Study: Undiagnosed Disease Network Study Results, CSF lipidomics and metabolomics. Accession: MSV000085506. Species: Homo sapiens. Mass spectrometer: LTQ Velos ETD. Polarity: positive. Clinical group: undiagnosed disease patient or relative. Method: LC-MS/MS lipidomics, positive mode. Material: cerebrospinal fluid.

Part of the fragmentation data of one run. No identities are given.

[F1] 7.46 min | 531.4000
(184.073 100)
(185.077 37)
(186.077 27)
(104.107 3)
(513.396 3)
(124.999 1)
(105.110 1)

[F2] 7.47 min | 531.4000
(513.371 100)
(184.041 82)
(185.035 37)
(512.390 24)
(186.023 22)
(511.386 4)
(124.972 2)

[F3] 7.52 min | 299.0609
(283.101 100)
(281.299 17)
(282.333 12)
(253.233 5)
(199.173 5)
(243.180 4)
(283.746 3)
(285.025 3)
(225.212 3)
(229.239 3)
(175.224 2)
(267.123 2)
(168.996 2)
(268.317 2)
(155.004 1)

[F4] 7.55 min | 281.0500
(263.198 100)
(207.098 39)
(151.105 18)
(211.172 16)
(149.054 12)
(206.232 10)
(123.056 9)
(245.144 9)
(235.235 8)
(223.221 8)
(165.200 6)
(264.016 5)
(175.152 5)
(125.054 5)
(197.199 5)
(166.899 5)
(150.069 4)
(97.067 4)

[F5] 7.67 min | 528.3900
(184.073 100)
(104.107 40)
(510.384 8)
(467.467 3)
(429.728 3)
(332.986 3)
(208.765 3)
(233.896 3)
(392.294 3)
(128.018 3)
(281.888 3)
(288.956 3)
(100.858 2)
(309.383 2)

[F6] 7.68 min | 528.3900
(511.282 100)
(183.969 29)
(510.328 22)
(506.332 3)
(512.245 1)
(258.133 1)

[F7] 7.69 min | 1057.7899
(184.073 100)
(529.400 81)
(104.107 55)
(530.403 45)
(511.389 15)
(185.077 9)
(531.406 9)
(512.393 8)
(105.110 5)
(258.110 3)
(125.000 3)
(346.334 2)
(513.397 2)
(186.078 1)
(543.415 1)

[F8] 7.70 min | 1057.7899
(529.519 100)
(511.529 45)
(530.208 45)
(632.530 41)
(543.450 14)
(633.415 12)
(512.485 11)
(531.202 5)
(544.394 3)
(631.806 3)
(998.706 2)
(634.434 2)
(513.504 1)
(999.708 1)
(452.431 1)

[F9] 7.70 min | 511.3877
(452.300 100)
(453.205 10)
(162.994 1)
(316.268 1)
(272.306 1)

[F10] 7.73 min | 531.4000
(184.073 100)
(104.107 46)
(185.077 39)
(531.406 35)
(186.078 28)
(105.110 16)
(513.395 14)
(348.339 2)
(106.110 2)
(125.000 2)
(347.336 1)
(258.110 1)
(454.321 1)

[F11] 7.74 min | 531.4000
(513.337 100)
(512.359 22)
(184.010 20)
(185.029 8)
(186.035 5)
(511.375 4)

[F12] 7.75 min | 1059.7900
(184.073 100)
(104.107 59)
(530.403 57)
(529.399 37)
(531.406 34)
(185.077 18)
(512.392 11)
(105.110 10)
(511.389 7)
(513.395 6)
(186.078 5)
(125.000 4)
(258.110 2)
(347.336 2)
(346.334 2)

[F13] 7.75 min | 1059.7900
(530.394 100)
(529.414 83)
(531.373 46)
(633.488 29)
(632.505 20)
(512.396 19)
(634.480 18)
(511.405 15)
(513.391 9)
(544.407 8)
(543.416 6)
(545.406 4)
(1000.716 1)

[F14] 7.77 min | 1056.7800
(528.348 100)
(529.319 96)
(631.428 28)
(632.426 27)
(511.340 17)
(510.309 16)
(542.336 7)
(543.345 6)
(527.386 2)
(997.733 2)
(530.365 1)
(630.525 1)

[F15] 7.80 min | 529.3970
(184.073 100)
(104.107 39)
(185.077 24)
(512.391 12)
(105.110 9)
(347.336 3)
(258.109 2)
(125.000 1)
(453.321 1)

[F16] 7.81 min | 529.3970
(512.322 100)
(183.984 22)
(511.380 14)
(184.983 5)

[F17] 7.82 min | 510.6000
(452.312 100)
(210.109 28)
(492.569 18)
(491.562 13)
(192.090 12)
(451.352 8)
(191.056 6)
(163.075 5)
(193.086 4)
(211.092 3)
(209.126 3)
(490.596 2)
(162.158 1)
(316.335 1)
(272.310 1)
(164.122 1)

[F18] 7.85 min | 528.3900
(511.305 100)
(510.332 65)
(183.980 34)

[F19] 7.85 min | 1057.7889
(184.073 100)
(529.399 66)
(530.402 63)
(104.107 62)
(511.389 11)
(185.077 11)
(512.391 11)
(105.110 6)
(125.000 3)
(258.110 3)
(346.332 2)
(525.158 1)
(543.413 1)

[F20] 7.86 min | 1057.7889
(529.339 100)
(530.340 96)
(633.513 32)
(632.422 27)
(511.329 15)
(512.343 13)
(543.392 9)
(544.361 7)
(528.428 3)
(531.470 2)
(999.716 1)

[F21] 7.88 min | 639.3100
(583.248 100)
(527.185 31)
(582.245 22)
(639.311 16)
(526.183 14)
(394.089 8)
(395.091 7)
(393.086 4)
(471.124 3)
(338.027 3)
(337.023 2)
(339.028 2)
(470.122 2)
(525.182 2)

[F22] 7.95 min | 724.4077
(638.337 100)
(637.267 48)
(581.805 38)
(659.073 31)
(706.507 23)
(692.412 15)
(397.075 12)
(540.722 10)
(650.347 9)
(681.442 8)
(429.388 8)
(621.257 7)
(691.413 6)
(707.672 6)
(518.589 6)
(478.430 6)
(595.321 6)
(678.418 5)

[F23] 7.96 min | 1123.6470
(487.309 100)
(469.405 25)
(346.327 21)
(486.679 9)
(468.386 3)
(1105.537 3)
(485.464 2)
(397.248 1)
(974.335 1)
(426.312 1)

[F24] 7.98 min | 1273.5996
(581.243 100)
(525.182 29)
(637.304 21)
(393.087 9)
(469.089 8)
(337.022 8)
(170.208 4)
(1107.723 4)
(745.140 3)
(1148.084 3)
(683.685 3)
(518.437 3)
(283.857 3)
(325.991 3)
(573.989 3)
(519.142 3)
(948.694 3)
(643.848 3)

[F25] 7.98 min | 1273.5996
(637.237 100)
(581.168 45)
(525.071 15)
(469.056 3)
(393.056 1)

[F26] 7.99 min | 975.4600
(637.257 100)
(488.498 59)
(656.383 47)
(638.357 45)
(654.313 43)
(487.307 40)
(489.387 24)
(659.210 14)
(582.191 11)
(660.466 10)
(347.350 10)
(470.459 10)
(491.289 10)
(655.464 9)
(657.289 9)
(525.168 8)
(346.310 7)
(348.290 6)

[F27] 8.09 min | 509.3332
(448.180 100)
(466.187 85)
(491.232 18)
(386.208 1)
(449.308 1)

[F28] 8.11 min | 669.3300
(369.183 100)
(613.269 97)
(557.207 53)
(669.332 46)
(313.120 29)
(181.026 17)
(283.109 11)
(245.094 8)
(614.275 5)
(501.144 4)
(370.186 3)
(383.198 3)
(339.172 3)
(189.031 3)
(353.188 3)
(227.047 3)
(558.208 2)
(297.125 2)

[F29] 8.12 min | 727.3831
(669.332 100)
(613.269 85)
(369.183 38)
(557.206 20)
(313.121 6)
(727.379 5)
(527.167 4)
(216.819 4)
(377.196 4)
(141.143 4)
(91.984 4)
(381.760 4)
(587.529 4)
(470.095 4)
(681.875 3)
(401.174 3)
(394.789 3)

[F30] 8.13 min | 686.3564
(386.208 100)
(401.209 80)
(613.269 41)
(669.327 35)
(245.094 33)
(230.094 30)
(369.182 22)
(557.199 19)
(241.062 14)
(226.061 9)
(356.194 7)
(457.148 7)
(663.731 7)
(372.248 6)
(181.033 6)
(393.315 6)
(92.885 6)
(522.634 6)
